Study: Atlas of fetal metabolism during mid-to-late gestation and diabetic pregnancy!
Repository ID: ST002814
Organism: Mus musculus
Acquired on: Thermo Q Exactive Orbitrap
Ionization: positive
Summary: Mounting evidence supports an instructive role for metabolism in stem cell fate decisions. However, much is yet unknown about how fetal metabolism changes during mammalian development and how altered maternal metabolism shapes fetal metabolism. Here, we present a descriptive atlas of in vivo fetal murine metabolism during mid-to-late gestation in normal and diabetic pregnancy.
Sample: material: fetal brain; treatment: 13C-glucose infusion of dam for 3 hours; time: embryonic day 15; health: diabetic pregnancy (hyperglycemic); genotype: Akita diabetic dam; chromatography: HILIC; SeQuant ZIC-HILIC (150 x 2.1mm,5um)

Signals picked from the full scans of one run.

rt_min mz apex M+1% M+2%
8.58 705.113 6.3e4 - -
8.58 491.030 5.9e4 - -
8.58 348.068 5.0e4 - -
8.58 780.087 4.5e4 - -
8.58 639.121 4.0e4 - -
8.58 413.027 3.1e4 - -
8.58 450.017 2.9e4 - -
8.58 288.047 2.8e4 - -
8.58 561.195 2.8e4 - -
8.58 192.060 2.0e4 - -
8.58 466.060 1.9e4 - -
8.58 165.113 1.7e4 - -
8.63 569.053 1.8e5 - -
8.63 142.044 1.4e5 - -
8.63 749.104 1.4e5 23 -
8.63 635.097 1.4e5 - -
8.63 262.102 1.3e5 16 -
8.63 235.091 7.0e4 - -
8.63 469.103 4.3e4 - -
8.63 382.132 3.8e4 - -
8.63 156.082 3.8e4 - -
8.63 175.082 3.7e4 - -
8.63 142.004 3.6e4 - -
8.63 422.222 3.0e4 - -
8.63 382.066 2.7e4 - -
8.63 329.200 2.6e4 - -
8.63 270.147 1.4e4 - -
8.63 231.115 1.4e4 - -
8.68 142.072 1.4e5 - -
8.68 142.019 1.2e5 - -
8.68 141.982 1.2e5 - -
8.68 142.032 1.1e5 15 -
8.68 142.030 1.1e5 16 -
8.68 323.180 8.5e4 27 -
8.68 143.023 7.9e4 - -
8.68 710.071 7.8e4 23 -
8.68 142.033 6.2e4 - -
8.68 142.015 5.6e4 - -
8.68 776.115 5.0e4 - -
8.68 851.090 4.1e4 - -
8.68 523.085 2.4e4 - -
8.68 156.085 2.1e4 - -
8.74 110.071 2.3e5 - -
8.74 706.100 2.1e5 - -
8.74 220.003 1.4e5 - -
8.74 319.160 1.1e5 - -
8.74 847.118 8.9e4 - -
8.74 311.171 7.0e4 - -
8.74 494.131 5.7e4 - -
8.74 184.053 5.3e4 - -
8.74 717.090 3.7e4 - -
8.74 271.104 2.7e4 - -
8.74 246.048 2.6e4 - -
8.74 205.021 2.4e4 - -
8.74 278.097 2.2e4 - -
8.74 730.044 2.2e4 - -
8.74 245.089 2.1e4 - -
8.74 335.102 1.9e4 - -
8.74 312.130 1.9e4 - -
8.74 220.999 1.8e4 - -
8.74 186.148 9.8e3 - -
8.79 305.026 2.1e5 - -
8.79 446.044 1.4e5 - -
8.79 466.018 9.6e4 - -
8.79 343.010 8.2e4 - -
8.79 221.076 7.9e4 - -
8.79 250.050 7.5e4 - -
8.79 157.073 7.1e4 - -
8.79 212.116 6.9e4 - -
8.79 587.064 6.1e4 - -
8.79 205.034 5.0e4 - -
8.79 142.013 5.0e4 - -
8.79 728.081 4.6e4 - -
8.79 290.144 4.5e4 - -
8.79 142.048 4.4e4 - -
8.79 304.160 4.1e4 - -
8.79 607.037 4.1e4 - -
8.79 305.107 3.4e4 - -
8.79 431.089 2.5e4 - -
8.79 228.060 2.3e4 - -
8.79 283.096 2.1e4 - -
8.79 262.025 2.0e4 - -
8.79 520.251 1.9e4 - -
8.79 120.966 1.4e4 - -
8.79 144.101 1.3e4 - -
8.84 142.008 1.2e5 - -
8.84 349.053 6.2e4 - -
8.84 156.056 5.4e4 - -
8.84 156.024 5.2e4 - -
8.84 232.139 3.6e4 - -
8.84 409.120 3.2e4 - -
8.84 327.007 3.2e4 - -
8.84 219.133 3.1e4 - -
8.84 179.982 3.0e4 - -
8.84 233.149 2.6e4 - -
8.84 445.096 1.6e4 - -
8.84 263.122 1.4e4 - -
8.84 279.100 1.1e4 - -
8.89 212.062 1.5e5 - -
8.89 335.072 1.2e5 - -
8.89 212.178 8.8e4 - -
8.89 663.057 6.6e4 - -
8.89 156.025 4.5e4 - -
8.89 156.129 4.0e4 - -
8.89 247.139 3.0e4 - -
8.89 262.138 3.0e4 - -
8.89 280.262 2.9e4 - -
8.89 136.096 1.9e4 - -
8.89 365.205 1.7e4 - -
8.95 295.149 7.3e4 - -
8.95 318.128 6.4e4 - -
8.95 422.977 5.0e4 - -
8.95 543.073 4.4e4 - -
8.95 214.014 3.7e4 - -
8.95 184.095 2.5e4 - -
8.95 476.091 2.4e4 - -
8.95 380.156 2.3e4 - -
8.95 465.076 2.3e4 - -
8.95 329.155 2.2e4 - -
9.00 205.081 1.9e5 11 -
9.00 389.130 1.5e5 12 -
9.00 304.078 1.2e5 18 -
9.00 233.112 8.3e4 - -
9.00 324.127 6.4e4 - -
9.00 248.086 5.9e4 - -
9.00 248.075 5.3e4 - -
9.00 212.111 4.1e4 - -
9.00 261.119 4.1e4 - -
9.00 522.201 3.9e4 - -
9.00 212.050 3.9e4 - -
9.00 306.092 3.6e4 - -
9.00 618.071 3.4e4 - -
9.00 219.060 3.1e4 - -
9.00 337.086 2.5e4 - -
9.00 209.058 2.2e4 - -
9.00 294.081 1.8e4 - -
9.05 150.067 2.0e5 19 21
9.05 149.063 2.0e5 - -
9.05 324.057 1.9e5 10 -
9.05 282.278 1.8e5 21 -
9.05 212.059 1.7e5 - -
9.05 402.054 1.3e5 23 17
9.05 588.084 1.3e5 - -
9.05 184.098 1.3e5 - -
9.05 184.005 8.1e4 - -
9.05 88.112 6.5e4 - -
9.05 228.122 4.9e4 - -
9.05 266.086 4.8e4 - -
9.05 299.968 4.8e4 - -
9.05 156.054 3.8e4 - -
9.05 330.074 3.5e4 - -
9.05 112.050 3.4e4 - -
9.05 784.154 3.1e4 - -
9.05 618.197 2.6e4 - -
9.05 171.087 2.6e4 - -
9.05 216.062 2.1e4 - -
9.05 203.040 2.0e4 - -
9.05 98.984 1.9e4 - -
9.05 284.133 1.9e4 - -
9.05 408.074 1.9e4 - -
9.05 207.123 1.7e4 - -
9.05 424.037 1.6e4 - -
9.05 238.091 1.5e4 - -
9.05 260.043 1.4e4 - -
9.05 172.109 1.2e4 - -
9.10 134.044 1.3e5 17 -
9.10 194.117 1.2e5 - -
9.10 279.046 1.2e5 - -
9.10 265.138 8.5e4 - -
9.10 133.060 6.8e4 - -
9.10 333.085 6.2e4 - -
9.10 351.186 5.8e4 22 -
9.10 279.685 5.6e4 - -
9.10 195.087 4.5e4 - -
9.10 285.120 4.0e4 - -
9.10 156.128 4.0e4 - -
9.10 132.101 4.0e4 - -
9.10 617.946 3.6e4 - -
9.10 379.934 3.5e4 - -
9.10 386.144 3.3e4 - -
9.10 262.091 2.9e4 - -
9.10 405.064 2.7e4 - -
9.10 301.069 2.6e4 - -
9.10 545.042 2.5e4 - -
9.10 249.045 2.4e4 - -
9.10 212.032 2.4e4 - -
9.10 261.984 2.3e4 - -
9.10 287.032 2.2e4 - -
9.10 186.106 2.2e4 - -
9.10 207.005 2.1e4 - -
9.10 302.070 1.9e4 - -
9.10 89.071 1.7e4 - -
9.10 401.916 1.6e4 - -
9.10 166.086 1.6e4 - -
9.10 210.060 1.3e4 - -
9.10 104.099 1.3e4 - -
9.15 126.102 2.1e5 - -
9.15 212.084 2.0e5 - -
9.15 243.025 1.8e5 23 18
9.15 283.018 1.4e5 25 18
